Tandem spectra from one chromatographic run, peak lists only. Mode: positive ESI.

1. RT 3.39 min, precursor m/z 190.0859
112.988, 7;
121.972, 5;
130.064, 100;
131.968, 4;
132.931, 9;
134.102, 11;
134.941, 6;
145.984, 11;
172.076, 6;
174.065, 6;
190.084, 56

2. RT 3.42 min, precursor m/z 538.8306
89.062, 100;
90.066, 11;
102.068, 9;
133.084, 70;
135.090, 16;
155.099, 19;
168.109, 10;
177.112, 54;
199.127, 36;
221.135, 26;
243.150, 10;
287.157, 15;
376.182, 9;
432.824, 12;
444.137, 9;
444.991, 14;
481.185, 10;
537.241, 19

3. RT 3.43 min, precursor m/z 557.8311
89.060, 24;
133.086, 60;
134.092, 16;
177.111, 67;
210.121, 20;
239.068, 16;
243.112, 15;
254.144, 24;
255.130, 15;
390.987, 16;
408.082, 18;
483.821, 20;
487.937, 16;
497.105, 21;
527.839, 16;
549.313, 72;
549.825, 37;
557.836, 100

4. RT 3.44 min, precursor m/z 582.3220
89.061, 13;
133.087, 8;
177.113, 4;
188.107, 8;
210.118, 10;
232.132, 6;
254.140, 3;
298.676, 3;
368.406, 3;
428.709, 3;
494.269, 3;
571.330, 8;
571.834, 10;
572.840, 3;
579.324, 4;
579.826, 9;
580.342, 9;
582.325, 100

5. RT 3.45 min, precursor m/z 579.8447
89.062, 39;
133.084, 57;
144.078, 56;
163.143, 19;
177.111, 33;
188.103, 40;
208.143, 24;
254.140, 31;
276.156, 17;
309.194, 23;
353.315, 18;
359.695, 17;
539.320, 21;
568.859, 29;
571.339, 60;
571.828, 33;
572.336, 41;
579.849, 100

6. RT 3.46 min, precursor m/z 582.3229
89.065, 4;
133.084, 4;
144.074, 4;
166.088, 3;
173.135, 2;
177.113, 2;
188.110, 3;
210.112, 3;
232.128, 6;
252.184, 2;
254.142, 3;
537.679, 3;
571.331, 12;
571.842, 3;
579.308, 8;
579.842, 10;
580.344, 9;
582.325, 100

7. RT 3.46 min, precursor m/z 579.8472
89.056, 23;
91.064, 33;
133.086, 100;
177.108, 28;
221.139, 22;
232.121, 25;
251.077, 23;
265.169, 33;
276.159, 34;
298.173, 36;
339.721, 26;
423.977, 22;
480.211, 24;
563.244, 22;
569.357, 25;
571.329, 86;
571.824, 41;
579.841, 98

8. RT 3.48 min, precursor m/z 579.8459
89.060, 62;
133.088, 91;
134.092, 17;
160.996, 16;
168.112, 23;
173.015, 20;
177.115, 100;
199.121, 27;
212.133, 18;
219.265, 18;
221.139, 44;
223.166, 26;
243.136, 19;
262.052, 22;
496.244, 18;
571.307, 20;
571.829, 34;
579.840, 54

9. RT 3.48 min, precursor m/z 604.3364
89.061, 7;
133.085, 7;
188.102, 6;
239.008, 3;
254.144, 5;
296.702, 4;
298.167, 6;
303.179, 3;
359.168, 3;
485.084, 5;
550.377, 3;
593.329, 4;
593.846, 6;
594.350, 4;
601.335, 8;
601.853, 15;
602.364, 12;
604.341, 100

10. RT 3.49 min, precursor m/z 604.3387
89.060, 3;
133.085, 10;
166.087, 3;
177.114, 6;
210.117, 4;
232.130, 5;
254.145, 10;
328.958, 3;
536.516, 3;
593.344, 5;
593.807, 4;
593.850, 7;
594.340, 3;
601.337, 5;
601.620, 3;
601.856, 21;
602.365, 13;
604.338, 100

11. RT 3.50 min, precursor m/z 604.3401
89.058, 10;
117.089, 7;
133.087, 25;
177.111, 20;
221.137, 25;
232.128, 9;
253.114, 6;
265.164, 7;
394.344, 8;
511.059, 7;
512.068, 6;
593.344, 8;
593.853, 10;
594.354, 8;
601.347, 7;
601.857, 28;
602.362, 35;
604.336, 100

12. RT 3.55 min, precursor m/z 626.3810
87.045, 5;
89.058, 9;
133.085, 21;
155.095, 4;
177.109, 18;
199.124, 10;
212.913, 6;
221.135, 10;
245.937, 5;
247.933, 13;
265.163, 7;
393.967, 6;
394.956, 5;
414.975, 5;
541.010, 6;
622.033, 5;
623.031, 100;
624.033, 28

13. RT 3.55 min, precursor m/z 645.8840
89.061, 28;
133.086, 28;
144.078, 18;
177.111, 29;
188.103, 23;
298.166, 18;
347.415, 11;
426.865, 11;
460.008, 11;
487.272, 11;
523.247, 15;
612.879, 14;
637.365, 25;
637.869, 19;
643.414, 11;
643.904, 21;
644.006, 100;
645.885, 93

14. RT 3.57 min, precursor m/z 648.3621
102.067, 7;
133.089, 24;
177.109, 10;
199.121, 10;
210.116, 8;
215.030, 10;
221.140, 17;
272.030, 7;
331.159, 7;
337.080, 10;
337.107, 19;
365.004, 8;
536.182, 8;
645.019, 8;
645.351, 13;
645.877, 22;
646.380, 34;
648.365, 100

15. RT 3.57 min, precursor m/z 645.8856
89.059, 37;
133.085, 17;
147.047, 12;
164.109, 11;
177.110, 23;
243.153, 26;
265.163, 15;
300.870, 11;
321.032, 10;
359.876, 11;
428.939, 11;
479.180, 10;
576.605, 11;
589.289, 13;
634.889, 11;
643.910, 12;
644.017, 100;
645.887, 18

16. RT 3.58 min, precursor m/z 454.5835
89.059, 18;
166.086, 37;
177.114, 24;
188.099, 51;
210.124, 23;
221.109, 21;
254.140, 20;
272.129, 21;
276.932, 20;
283.169, 20;
357.266, 23;
364.859, 20;
366.117, 19;
367.771, 24;
407.226, 24;
452.679, 19;
452.869, 21;
452.912, 100

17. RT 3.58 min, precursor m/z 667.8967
133.089, 100;
144.077, 60;
249.090, 38;
254.156, 40;
276.153, 50;
296.200, 38;
337.099, 47;
342.202, 40;
388.179, 38;
411.745, 44;
435.430, 49;
443.304, 40;
542.247, 43;
547.726, 50;
622.018, 40;
656.911, 65;
657.923, 42;
659.383, 73

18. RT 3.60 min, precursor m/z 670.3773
89.062, 14;
102.069, 8;
117.096, 6;
133.086, 16;
155.090, 6;
177.111, 30;
199.124, 11;
221.145, 11;
254.159, 8;
265.163, 12;
342.695, 7;
434.907, 13;
547.188, 7;
622.040, 9;
667.370, 14;
667.901, 30;
668.406, 9;
670.379, 100

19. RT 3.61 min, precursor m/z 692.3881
89.061, 10;
123.987, 4;
133.085, 5;
166.089, 6;
171.059, 4;
203.045, 4;
364.701, 4;
497.558, 4;
507.150, 4;
518.296, 4;
592.225, 4;
648.226, 4;
681.394, 7;
688.750, 4;
689.373, 5;
689.909, 24;
690.405, 24;
692.389, 100

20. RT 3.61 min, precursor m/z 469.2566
124.084, 10;
133.087, 7;
143.117, 7;
144.075, 15;
163.034, 6;
166.087, 18;
177.111, 11;
185.998, 8;
232.137, 12;
244.036, 6;
277.098, 11;
305.158, 11;
313.928, 7;
408.002, 7;
449.167, 7;
466.921, 9;
467.256, 50;
469.254, 100

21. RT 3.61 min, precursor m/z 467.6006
89.059, 84;
124.079, 47;
155.097, 39;
166.091, 80;
188.109, 48;
207.051, 44;
210.113, 100;
221.136, 40;
235.795, 86;
272.149, 40;
276.148, 62;
283.174, 58;
284.140, 47;
331.220, 56;
393.133, 40;
408.196, 39;
437.245, 60;
439.256, 54

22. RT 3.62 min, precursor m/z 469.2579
89.061, 12;
133.086, 25;
144.078, 36;
155.097, 13;
166.096, 22;
177.123, 7;
190.127, 7;
210.110, 7;
210.123, 9;
221.106, 9;
225.071, 7;
235.796, 8;
285.157, 7;
390.430, 7;
433.476, 7;
449.240, 8;
467.256, 47;
469.256, 100

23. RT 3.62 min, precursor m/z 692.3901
89.059, 20;
90.067, 7;
133.083, 9;
177.113, 17;
188.071, 7;
199.124, 6;
221.114, 7;
293.118, 8;
308.188, 8;
412.111, 7;
461.246, 9;
498.231, 8;
615.342, 6;
681.894, 15;
689.862, 10;
689.913, 18;
690.413, 14;
692.392, 100

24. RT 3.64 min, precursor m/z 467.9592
80.052, 22;
89.061, 100;
102.068, 41;
111.074, 18;
124.077, 19;
133.086, 74;
134.089, 15;
144.078, 59;
155.100, 44;
166.093, 73;
168.108, 19;
177.113, 29;
188.102, 36;
191.768, 17;
199.127, 35;
210.117, 13;
221.137, 13;
232.131, 22

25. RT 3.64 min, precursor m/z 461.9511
80.057, 8;
87.046, 10;
89.062, 58;
90.063, 18;
102.068, 9;
111.076, 8;
124.081, 7;
133.087, 100;
135.093, 7;
146.089, 16;
155.099, 28;
168.108, 15;
177.115, 11;
190.127, 7;
199.127, 16;
221.135, 7;
263.070, 7;
286.119, 8

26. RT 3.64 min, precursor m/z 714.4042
89.058, 12;
127.036, 12;
133.086, 9;
177.109, 7;
188.072, 5;
263.150, 6;
332.858, 6;
356.123, 6;
589.231, 6;
619.080, 5;
655.355, 8;
693.479, 6;
703.409, 12;
703.899, 7;
711.357, 7;
711.921, 35;
712.416, 6;
714.400, 100

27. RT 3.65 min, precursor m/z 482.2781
80.054, 13;
89.061, 29;
102.069, 10;
111.075, 9;
133.086, 100;
144.079, 27;
146.093, 22;
166.090, 27;
177.112, 31;
188.106, 41;
190.119, 9;
210.119, 18;
213.789, 11;
221.144, 12;
257.827, 13;
265.161, 12;
309.896, 12;
385.020, 9

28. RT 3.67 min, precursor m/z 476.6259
89.061, 95;
102.067, 49;
107.067, 15;
124.081, 46;
130.095, 12;
133.086, 82;
142.092, 20;
146.093, 33;
155.099, 70;
177.018, 19;
177.110, 100;
178.114, 14;
198.058, 13;
199.129, 30;
221.138, 20;
232.130, 14;
384.974, 12;
453.357, 13

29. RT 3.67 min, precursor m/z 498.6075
89.061, 19;
124.082, 15;
133.066, 13;
133.089, 16;
144.078, 26;
166.081, 15;
177.112, 22;
188.104, 27;
189.112, 12;
191.774, 14;
199.126, 12;
212.122, 12;
232.134, 12;
265.145, 14;
304.302, 14;
496.602, 53;
496.939, 54;
498.607, 100

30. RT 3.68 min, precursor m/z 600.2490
115.960, 3;
124.076, 8;
153.184, 4;
180.101, 100;
181.106, 13;
182.112, 4;
246.083, 4;
303.170, 84;
304.176, 20;
306.976, 4;
326.883, 3;
415.122, 4;
487.764, 4;
492.045, 4;
511.616, 4;
518.589, 5;
549.512, 3;
552.443, 4

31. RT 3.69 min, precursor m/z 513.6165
89.061, 11;
133.086, 20;
144.079, 6;
166.091, 11;
177.109, 6;
210.117, 7;
232.130, 11;
265.139, 15;
271.035, 6;
339.947, 6;
353.198, 5;
446.426, 5;
478.233, 6;
497.270, 8;
511.277, 29;
511.609, 43;
511.949, 14;
513.621, 100

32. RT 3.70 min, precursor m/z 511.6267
89.060, 100;
90.063, 24;
102.068, 29;
133.084, 98;
134.088, 17;
155.097, 25;
166.088, 27;
168.108, 17;
177.111, 87;
188.103, 69;
210.116, 32;
219.116, 30;
232.122, 30;
243.142, 22;
254.140, 23;
272.941, 17;
348.698, 20;
505.956, 23

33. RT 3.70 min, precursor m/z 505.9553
80.057, 40;
89.062, 68;
102.068, 40;
124.082, 40;
133.086, 96;
144.078, 41;
146.093, 18;
155.096, 26;
164.102, 19;
166.089, 19;
168.113, 20;
177.112, 100;
178.115, 28;
188.103, 22;
199.128, 34;
221.141, 69;
243.149, 19;
265.167, 21

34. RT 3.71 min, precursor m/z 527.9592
89.059, 19;
90.065, 4;
133.085, 10;
166.086, 13;
168.092, 5;
210.115, 11;
221.121, 6;
232.131, 5;
233.067, 6;
264.963, 5;
265.146, 4;
276.156, 6;
279.823, 6;
520.613, 5;
525.246, 5;
525.956, 54;
526.285, 13;
527.961, 100

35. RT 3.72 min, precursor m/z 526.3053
89.060, 52;
133.085, 100;
144.073, 33;
166.090, 51;
177.110, 90;
188.104, 71;
206.779, 35;
232.129, 47;
254.140, 31;
265.137, 32;
294.828, 22;
323.859, 28;
419.226, 36;
482.265, 21;
491.282, 30;
491.775, 28;
520.630, 31;
520.976, 31

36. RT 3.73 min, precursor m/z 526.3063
80.053, 13;
89.060, 100;
102.067, 20;
124.084, 10;
131.072, 9;
133.086, 74;
144.077, 26;
155.101, 10;
166.091, 28;
177.112, 40;
188.103, 21;
199.126, 19;
221.139, 29;
232.126, 13;
254.145, 9;
266.171, 11;
271.137, 8;
511.277, 11

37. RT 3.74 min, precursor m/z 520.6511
80.054, 12;
87.046, 17;
89.060, 95;
102.068, 19;
111.076, 7;
117.091, 7;
124.082, 23;
133.086, 100;
134.090, 11;
146.094, 27;
155.098, 21;
168.109, 7;
177.112, 65;
186.120, 6;
199.127, 21;
221.138, 33;
232.133, 8;
243.149, 7

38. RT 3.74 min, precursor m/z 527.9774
89.061, 64;
90.061, 15;
102.068, 26;
117.091, 23;
124.078, 19;
133.087, 100;
155.105, 24;
166.092, 43;
168.108, 18;
177.113, 58;
188.103, 23;
199.128, 28;
210.117, 29;
221.135, 17;
232.130, 10;
235.823, 10;
525.286, 11;
525.955, 15

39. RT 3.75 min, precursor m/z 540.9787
89.062, 74;
133.086, 67;
143.066, 16;
144.076, 16;
155.097, 26;
166.091, 62;
177.112, 100;
178.115, 22;
188.102, 51;
204.774, 23;
210.113, 68;
221.117, 25;
221.143, 23;
232.127, 21;
235.796, 18;
276.167, 18;
331.171, 23;
492.984, 19

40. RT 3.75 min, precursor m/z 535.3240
80.053, 11;
87.046, 14;
89.060, 76;
102.068, 26;
111.075, 11;
124.082, 25;
131.070, 12;
133.086, 100;
134.089, 11;
146.095, 18;
155.100, 29;
168.105, 21;
177.111, 83;
178.116, 10;
199.127, 35;
210.117, 10;
221.140, 34;
243.152, 14

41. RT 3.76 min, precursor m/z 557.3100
87.046, 6;
89.061, 14;
133.086, 26;
144.073, 7;
166.090, 16;
177.111, 10;
188.103, 5;
207.056, 4;
210.121, 5;
221.120, 5;
235.794, 5;
236.132, 4;
279.823, 4;
431.131, 5;
549.984, 9;
555.309, 35;
555.648, 16;
557.310, 100

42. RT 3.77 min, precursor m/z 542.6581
89.060, 100;
90.062, 9;
102.068, 12;
133.087, 36;
134.086, 10;
144.077, 13;
155.098, 20;
166.092, 19;
167.098, 8;
168.113, 17;
177.114, 30;
188.102, 9;
199.130, 17;
210.115, 15;
212.128, 11;
221.137, 23;
283.177, 10;
298.167, 11

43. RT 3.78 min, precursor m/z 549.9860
80.054, 22;
87.046, 10;
89.060, 81;
102.070, 8;
117.091, 11;
124.083, 17;
133.086, 100;
144.078, 20;
146.091, 25;
155.097, 8;
166.086, 9;
168.106, 9;
177.111, 58;
199.125, 26;
221.140, 29;
243.150, 13;
254.140, 13;
276.124, 9

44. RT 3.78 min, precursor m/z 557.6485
87.046, 13;
89.061, 78;
124.081, 17;
133.085, 100;
144.078, 11;
155.100, 18;
166.088, 13;
175.099, 12;
177.112, 52;
188.104, 31;
199.127, 18;
210.116, 20;
221.137, 13;
232.127, 11;
243.153, 11;
254.143, 25;
555.640, 23;
557.651, 62

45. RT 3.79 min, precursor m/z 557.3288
80.054, 8;
87.041, 8;
89.061, 100;
102.068, 13;
124.079, 35;
133.087, 89;
144.075, 14;
146.094, 25;
155.097, 28;
166.090, 26;
168.100, 12;
177.112, 36;
188.104, 24;
193.021, 8;
199.122, 16;
221.138, 18;
265.156, 7;
287.169, 8

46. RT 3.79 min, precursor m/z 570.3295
80.056, 19;
89.061, 72;
102.068, 16;
117.090, 16;
120.076, 17;
124.082, 18;
133.087, 100;
144.079, 27;
166.089, 54;
177.112, 67;
188.105, 54;
199.099, 21;
199.132, 23;
210.115, 36;
221.138, 33;
232.128, 22;
564.987, 31;
565.328, 18

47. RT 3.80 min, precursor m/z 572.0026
80.056, 10;
89.060, 91;
102.069, 11;
117.090, 19;
133.086, 100;
144.077, 15;
146.095, 19;
155.090, 16;
166.091, 39;
168.112, 12;
177.113, 51;
188.105, 21;
199.127, 21;
210.117, 22;
221.137, 24;
254.145, 30;
569.982, 41;
570.323, 19

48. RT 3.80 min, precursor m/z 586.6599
89.061, 14;
133.085, 13;
144.079, 10;
166.091, 6;
188.102, 4;
210.105, 5;
211.125, 8;
254.144, 9;
265.140, 4;
343.165, 89;
344.170, 10;
466.231, 5;
578.687, 5;
579.330, 7;
580.008, 5;
584.662, 20;
584.996, 20;
586.662, 100

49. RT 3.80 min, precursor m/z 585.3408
89.060, 83;
133.086, 100;
166.100, 23;
177.114, 44;
188.104, 47;
210.108, 22;
221.138, 29;
257.819, 26;
265.143, 39;
276.147, 41;
279.822, 20;
343.166, 34;
579.333, 21;
579.677, 41;
579.995, 23;
580.337, 29;
583.352, 38;
585.341, 69

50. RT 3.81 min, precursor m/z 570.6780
87.043, 18;
89.060, 85;
133.085, 100;
134.090, 14;
144.077, 23;
155.097, 23;
166.090, 39;
168.107, 27;
177.111, 82;
188.106, 41;
199.127, 20;
213.787, 14;
221.134, 16;
232.133, 37;
243.153, 18;
254.143, 14;
265.163, 20;
287.171, 23

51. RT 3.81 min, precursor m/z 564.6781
80.055, 16;
87.046, 13;
89.060, 98;
102.069, 18;
113.060, 7;
124.080, 21;
131.075, 6;
133.086, 100;
146.092, 26;
155.098, 33;
164.103, 12;
168.104, 8;
177.112, 61;
190.122, 10;
199.128, 29;
221.141, 21;
265.166, 7;
459.277, 7

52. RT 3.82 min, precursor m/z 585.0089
87.046, 12;
89.061, 80;
124.080, 11;
133.085, 100;
144.077, 42;
146.096, 27;
155.099, 19;
166.092, 28;
177.111, 33;
188.103, 38;
199.129, 24;
210.117, 23;
213.786, 10;
221.137, 27;
232.132, 16;
254.148, 15;
287.167, 20;
579.311, 15

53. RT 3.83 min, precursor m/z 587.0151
89.061, 27;
133.086, 39;
144.077, 7;
146.091, 7;
155.101, 12;
166.093, 7;
177.111, 19;
188.105, 10;
199.121, 16;
210.117, 17;
221.137, 15;
225.141, 7;
254.143, 11;
265.166, 7;
343.163, 100;
344.168, 19;
584.657, 8;
584.983, 8

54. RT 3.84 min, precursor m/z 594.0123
89.061, 35;
102.069, 6;
124.081, 6;
133.086, 43;
146.094, 5;
155.100, 6;
177.113, 22;
199.126, 7;
210.121, 5;
221.142, 9;
243.155, 7;
298.167, 6;
343.165, 100;
344.168, 29;
466.236, 5;
467.242, 6;
591.319, 57;
592.319, 20

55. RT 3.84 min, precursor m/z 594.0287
89.060, 49;
102.069, 10;
117.091, 8;
124.081, 10;
131.072, 7;
133.086, 54;
146.094, 13;
155.099, 19;
168.105, 7;
177.112, 41;
199.126, 22;
221.137, 18;
243.155, 10;
265.168, 7;
343.164, 100;
344.166, 25;
591.317, 85;
592.320, 47

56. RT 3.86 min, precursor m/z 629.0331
89.061, 100;
117.089, 29;
133.086, 82;
144.077, 30;
166.093, 23;
177.113, 64;
188.108, 29;
221.136, 21;
276.156, 25;
287.153, 20;
287.174, 21;
298.168, 23;
309.181, 23;
329.142, 20;
386.219, 24;
622.035, 29;
623.353, 20;
623.684, 42

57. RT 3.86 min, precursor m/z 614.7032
87.043, 26;
89.060, 79;
117.091, 20;
124.080, 18;
131.070, 31;
133.086, 100;
144.074, 20;
166.089, 39;
177.111, 75;
188.104, 25;
221.140, 22;
232.131, 43;
243.154, 29;
254.157, 15;
274.169, 15;
320.188, 19;
608.687, 20;
614.705, 20

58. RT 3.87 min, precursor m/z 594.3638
89.061, 3;
102.069, 3;
133.086, 20;
134.088, 3;
136.078, 4;
164.069, 7;
177.114, 9;
180.104, 4;
199.124, 12;
211.124, 3;
221.139, 4;
243.151, 4;
343.164, 100;
344.169, 32;
466.229, 9;
467.244, 3;
591.318, 58;
592.321, 24

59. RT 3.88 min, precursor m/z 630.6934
89.060, 61;
124.083, 27;
133.085, 71;
144.079, 18;
146.094, 19;
166.091, 38;
177.111, 61;
188.107, 16;
199.125, 29;
210.113, 19;
221.137, 20;
232.131, 16;
243.149, 26;
254.141, 24;
623.363, 17;
628.684, 18;
629.026, 40;
630.688, 100

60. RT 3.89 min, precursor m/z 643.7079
89.059, 88;
133.083, 100;
144.074, 19;
155.102, 17;
159.102, 12;
166.088, 23;
177.110, 49;
188.100, 12;
190.125, 15;
199.122, 18;
221.138, 58;
232.127, 40;
243.146, 23;
254.140, 25;
276.164, 18;
595.321, 13;
638.026, 12;
638.361, 15

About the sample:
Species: Homo sapiens
Mass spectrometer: impact
Preparation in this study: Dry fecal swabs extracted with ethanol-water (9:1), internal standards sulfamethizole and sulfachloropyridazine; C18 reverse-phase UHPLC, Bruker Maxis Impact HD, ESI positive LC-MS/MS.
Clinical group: healthy
Material: feces
Time: day 24
Method: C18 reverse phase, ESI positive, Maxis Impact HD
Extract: ethanol-water (9:1)
Data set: Malawi Legume Study
